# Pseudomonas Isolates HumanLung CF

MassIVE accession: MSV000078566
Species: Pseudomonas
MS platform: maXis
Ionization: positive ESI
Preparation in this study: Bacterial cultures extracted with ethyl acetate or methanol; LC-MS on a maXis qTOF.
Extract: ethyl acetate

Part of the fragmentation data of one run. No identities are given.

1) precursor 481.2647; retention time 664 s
peakList <- data.frame(mzs = c(95.0871, 162.1905, 271.0788, 275.8629, 348.8934, 360.2678, 370.7780, 411.7338, 434.2218, 439.2865, 441.2968, 441.3782, 442.3026, 449.1580, 474.2950, 478.2507, 479.2437, 481.2608),
  intensities = c(7, 7, 6, 6, 10, 6, 7, 6, 6, 6, 48, 7, 7, 7, 7, 8, 16, 100))

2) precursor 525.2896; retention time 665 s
peakList <- data.frame(mzs = c(135.1139, 152.1096, 215.0850, 270.1823, 270.2806, 271.2747, 283.2572, 288.1945, 298.3082, 327.9546, 378.3204, 451.3564, 457.3193, 457.3959, 461.4260, 522.5920, 523.5955, 525.2869),
  intensities = c(10, 9, 13, 14, 10, 8, 9, 10, 8, 9, 9, 10, 9, 9, 9, 13, 10, 100))

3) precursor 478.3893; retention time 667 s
peakList <- data.frame(mzs = c(142.1294, 149.0285, 177.1087, 201.0695, 217.1120, 274.3343, 289.1716, 307.1906, 337.1852, 360.0139, 441.2916, 457.1109, 457.2569, 459.2791, 475.1348, 476.2998, 476.6800, 476.8451),
  intensities = c(40, 39, 45, 54, 40, 41, 43, 41, 50, 38, 66, 42, 50, 100, 39, 52, 44, 40))

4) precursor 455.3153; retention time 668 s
peakList <- data.frame(mzs = c(133.0910, 137.1313, 148.1168, 166.0853, 281.8798, 289.0840, 319.7911, 320.8737, 331.3943, 345.2142, 377.6594, 415.2451, 419.7497, 441.3358, 452.1859, 453.2067, 453.3356, 455.3120),
  intensities = c(3, 3, 3, 4, 3, 3, 3, 4, 3, 4, 3, 3, 5, 3, 5, 3, 5, 100))

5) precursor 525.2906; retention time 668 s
peakList <- data.frame(mzs = c(188.1126, 252.2089, 260.0227, 268.8619, 270.2718, 283.2644, 308.6953, 369.1969, 455.3061, 493.7730, 518.8425, 521.0293, 522.5941, 523.2930, 523.3242, 523.3796, 523.5981, 525.2855),
  intensities = c(8, 6, 5, 6, 10, 9, 6, 6, 29, 6, 6, 6, 7, 9, 12, 11, 6, 100))

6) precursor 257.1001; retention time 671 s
peakList <- data.frame(mzs = c(127.9359, 137.0265, 159.0885, 161.0444, 175.0647, 186.0539, 187.0960, 188.0746, 189.1209, 199.1136, 226.1072, 230.1492, 231.7729, 239.1482, 239.2013, 255.0687, 255.2132, 257.0981),
  intensities = c(8, 8, 9, 14, 15, 8, 12, 8, 9, 8, 8, 7, 7, 13, 7, 9, 8, 100))

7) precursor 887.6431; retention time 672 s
peakList <- data.frame(mzs = c(145.8541, 158.9588, 226.9521, 227.0926, 229.0999, 311.9233, 455.3106, 455.3943, 456.3155, 457.3217, 461.0462, 469.3198, 469.9240, 629.3644, 816.5142, 845.6018, 883.5558, 885.5275),
  intensities = c(8, 16, 13, 10, 8, 9, 100, 9, 46, 10, 8, 9, 8, 8, 10, 8, 9, 13))

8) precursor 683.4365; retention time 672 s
peakList <- data.frame(mzs = c(120.9648, 141.0927, 171.8658, 197.9728, 221.0824, 248.2089, 280.2622, 283.2747, 294.1775, 305.1714, 341.2646, 547.4692, 613.4076, 650.9559, 664.4741, 665.5709, 681.5969, 683.4338),
  intensities = c(5, 5, 6, 5, 6, 5, 5, 5, 6, 6, 6, 14, 6, 6, 5, 5, 9, 100))

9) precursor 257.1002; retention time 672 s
peakList <- data.frame(mzs = c(107.0702, 132.0442, 173.0887, 175.0744, 187.0554, 189.0842, 190.9698, 203.1093, 209.7815, 221.1357, 239.1474, 240.9558, 255.0641, 255.1292, 257.0980),
  intensities = c(6, 6, 8, 10, 8, 5, 6, 7, 7, 6, 6, 8, 6, 6, 100))

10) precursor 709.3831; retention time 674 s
peakList <- data.frame(mzs = c(120.9667, 164.0059, 226.9522, 270.9760, 439.1970, 495.2673, 552.3274, 564.5031, 575.5120, 607.3885, 639.4237, 663.4478, 664.4551, 665.4591, 705.3971, 705.4321, 706.4857, 709.3805),
  intensities = c(38, 87, 49, 39, 33, 53, 50, 31, 31, 72, 36, 100, 31, 34, 31, 36, 49, 46))

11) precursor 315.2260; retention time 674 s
peakList <- data.frame(mzs = c(89.0266, 146.0633, 163.0936, 175.0590, 189.1018, 199.0969, 250.7574, 297.8058, 313.1263, 313.2017, 313.2380, 313.3658, 315.2251),
  intensities = c(9, 10, 9, 7, 7, 9, 9, 7, 7, 13, 13, 7, 100))

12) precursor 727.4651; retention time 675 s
peakList <- data.frame(mzs = c(164.0087, 226.9514, 228.7931, 303.1276, 393.2175, 432.9331, 454.8854, 517.3574, 563.5038, 570.3213, 685.4345, 686.4396, 710.2354, 723.4683, 724.5227, 725.4310, 725.5384, 727.4610),
  intensities = c(7, 10, 9, 7, 8, 7, 7, 7, 9, 7, 30, 21, 7, 10, 9, 9, 12, 100))

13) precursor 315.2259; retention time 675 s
peakList <- data.frame(mzs = c(86.0353, 157.0499, 175.0154, 175.0594, 188.0663, 189.0776, 234.9341, 245.1122, 257.1816, 269.1591, 272.9655, 313.1708, 313.1996, 313.3167, 315.2246),
  intensities = c(8, 6, 7, 7, 6, 6, 6, 7, 14, 7, 7, 8, 13, 7, 100))

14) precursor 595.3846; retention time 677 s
peakList <- data.frame(mzs = c(156.0717, 173.0769, 200.0952, 217.0864, 251.1520, 265.9603, 455.3149, 456.3265, 499.4185, 509.2689, 525.2918, 550.6172, 551.3479, 557.6354, 560.3262, 592.3360, 593.2966, 595.3819),
  intensities = c(6, 9, 7, 7, 7, 6, 6, 7, 7, 6, 15, 6, 6, 6, 7, 6, 8, 100))

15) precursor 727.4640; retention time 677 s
peakList <- data.frame(mzs = c(216.9252, 226.9553, 270.9808, 309.2417, 317.0899, 344.8952, 371.0275, 555.0215, 563.4942, 591.5547, 685.4362, 686.4355, 708.4879, 724.5039, 724.7542, 725.6933, 725.8206, 727.4601),
  intensities = c(10, 12, 8, 11, 8, 11, 8, 9, 9, 11, 52, 24, 8, 13, 11, 11, 13, 100))

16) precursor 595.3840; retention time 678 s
peakList <- data.frame(mzs = c(88.0271, 186.0909, 186.9958, 242.9368, 257.0735, 258.1113, 293.7037, 294.9359, 368.2921, 499.3294, 510.2772, 525.2830, 550.5911, 551.3357, 569.2867, 593.3497, 593.3934, 595.3798),
  intensities = c(7, 7, 8, 9, 7, 7, 9, 9, 7, 8, 12, 14, 7, 8, 7, 8, 13, 100))

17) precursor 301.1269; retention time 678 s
peakList <- data.frame(mzs = c(133.0844, 146.0644, 163.8852, 172.0826, 172.9973, 184.8823, 189.0556, 196.1575, 216.9280, 283.1813, 298.3423, 299.1435, 299.1986, 299.3432, 301.1266),
  intensities = c(5, 4, 6, 5, 6, 5, 8, 5, 5, 9, 6, 7, 5, 5, 100))

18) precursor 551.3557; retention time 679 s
peakList <- data.frame(mzs = c(88.0570, 144.9978, 226.9612, 277.2462, 303.1349, 351.1458, 395.1735, 425.2143, 441.2490, 457.8869, 481.2563, 481.2930, 482.2801, 485.7732, 548.3523, 549.3341, 549.4238, 551.3535),
  intensities = c(7, 6, 8, 6, 6, 6, 6, 7, 7, 7, 20, 6, 7, 7, 6, 7, 7, 100))

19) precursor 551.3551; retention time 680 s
peakList <- data.frame(mzs = c(103.9820, 136.1130, 159.9886, 184.1039, 203.9128, 226.9569, 233.1568, 238.0155, 276.1606, 335.8505, 362.9355, 471.9107, 481.2599, 483.1850, 509.5513, 548.3571, 549.4823, 551.3566),
  intensities = c(8, 6, 6, 5, 6, 6, 6, 5, 8, 6, 8, 6, 16, 6, 8, 6, 11, 100))

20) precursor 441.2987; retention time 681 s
peakList <- data.frame(mzs = c(135.0033, 252.1651, 270.9741, 280.9790, 301.9478, 309.2764, 311.2917, 315.1051, 315.1369, 329.1822, 388.3760, 394.3629, 401.2840, 409.2508, 438.2445, 438.4322, 439.2411, 441.2951),
  intensities = c(7, 7, 8, 7, 6, 7, 6, 6, 6, 7, 6, 7, 7, 6, 12, 6, 7, 100))

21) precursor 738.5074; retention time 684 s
peakList <- data.frame(mzs = c(120.9654, 137.1317, 164.0050, 226.9501, 265.9545, 401.9303, 417.2150, 430.9088, 441.2409, 469.9296, 549.4854, 575.5018, 576.5261, 577.5137, 597.4907, 599.5045, 735.4772, 738.5069),
  intensities = c(11, 12, 31, 27, 10, 19, 12, 15, 10, 10, 11, 29, 12, 19, 10, 12, 16, 100))

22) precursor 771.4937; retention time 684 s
peakList <- data.frame(mzs = c(158.9651, 167.9783, 195.0006, 226.9503, 237.2213, 294.9446, 341.2726, 353.7906, 362.9245, 411.2299, 430.9144, 450.0656, 459.2378, 498.8987, 566.8885, 577.5052, 769.4998, 771.4903),
  intensities = c(27, 13, 25, 63, 10, 16, 11, 10, 32, 10, 24, 10, 11, 20, 15, 19, 25, 100))

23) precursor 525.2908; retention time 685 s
peakList <- data.frame(mzs = c(129.9898, 176.8547, 198.0901, 200.9596, 231.0827, 271.0128, 318.3018, 320.6740, 381.3259, 419.7332, 455.3063, 481.1260, 487.0358, 522.2924, 522.5963, 523.4252, 523.5956, 525.2863),
  intensities = c(6, 5, 6, 5, 5, 5, 5, 6, 5, 5, 7, 6, 5, 7, 16, 5, 9, 100))

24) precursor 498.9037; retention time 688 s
peakList <- data.frame(mzs = c(148.9559, 158.9644, 199.0997, 203.0383, 207.9038, 217.8811, 226.9512, 227.9527, 260.1575, 339.2422, 362.9243, 443.2859, 455.3225, 458.9486, 463.2664, 495.3307, 497.2444, 497.3076),
  intensities = c(12, 34, 12, 13, 12, 11, 100, 37, 12, 11, 30, 12, 31, 21, 11, 12, 25, 15))

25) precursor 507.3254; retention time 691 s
peakList <- data.frame(mzs = c(216.9216, 247.9515, 280.2684, 304.1083, 381.1859, 391.1640, 415.2975, 437.2326, 438.2332, 440.2452, 441.2984, 461.7468, 469.3214, 504.3557, 505.1695, 505.2131, 505.3297, 507.3250),
  intensities = c(10, 10, 9, 9, 9, 9, 9, 19, 14, 10, 13, 9, 10, 9, 10, 9, 14, 100))

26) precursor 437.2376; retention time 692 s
peakList <- data.frame(mzs = c(129.9288, 147.0800, 151.0322, 165.0125, 217.1066, 228.7570, 288.1885, 313.0422, 321.1521, 352.1080, 386.0501, 403.9466, 416.9868, 418.2758, 423.2304, 434.1357, 434.2549, 437.2354),
  intensities = c(3, 3, 4, 4, 3, 4, 3, 4, 4, 3, 4, 3, 4, 3, 4, 3, 4, 100))

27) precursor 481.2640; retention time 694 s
peakList <- data.frame(mzs = c(144.0723, 257.0897, 275.1666, 276.7895, 297.1478, 344.9140, 396.9083, 415.2911, 440.2386, 441.2970, 442.3076, 448.1811, 473.0742, 478.7391, 478.7696, 479.2437, 479.3794, 481.2615),
  intensities = c(8, 8, 9, 8, 9, 7, 8, 8, 7, 34, 9, 7, 8, 8, 9, 15, 11, 100))

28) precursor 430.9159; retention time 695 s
peakList <- data.frame(mzs = c(44.9587, 90.9883, 157.9869, 158.9636, 224.9727, 226.9523, 229.1069, 288.1961, 294.9331, 311.3020, 362.9173, 373.0891, 385.2112, 415.2468, 428.2704, 429.1738, 429.2242, 429.3160),
  intensities = c(7, 7, 5, 10, 7, 100, 6, 6, 7, 5, 9, 7, 6, 11, 5, 9, 6, 10))

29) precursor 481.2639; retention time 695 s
peakList <- data.frame(mzs = c(135.0129, 197.1205, 293.9942, 333.2055, 343.9800, 363.1864, 392.2173, 395.2376, 415.2834, 425.2562, 441.2964, 477.7866, 478.2672, 478.3217, 478.3521, 479.2546, 479.2838, 481.2610),
  intensities = c(5, 4, 5, 5, 4, 4, 5, 5, 4, 4, 21, 6, 4, 4, 4, 6, 10, 100))

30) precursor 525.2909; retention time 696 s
peakList <- data.frame(mzs = c(109.0811, 143.8623, 245.2127, 249.0662, 267.2505, 269.0980, 270.2612, 280.1032, 287.0758, 298.3051, 351.1651, 355.1810, 469.7918, 490.3060, 505.4939, 522.5986, 523.6003, 525.2881),
  intensities = c(6, 7, 7, 7, 7, 6, 8, 6, 7, 6, 7, 8, 7, 7, 6, 9, 9, 100))
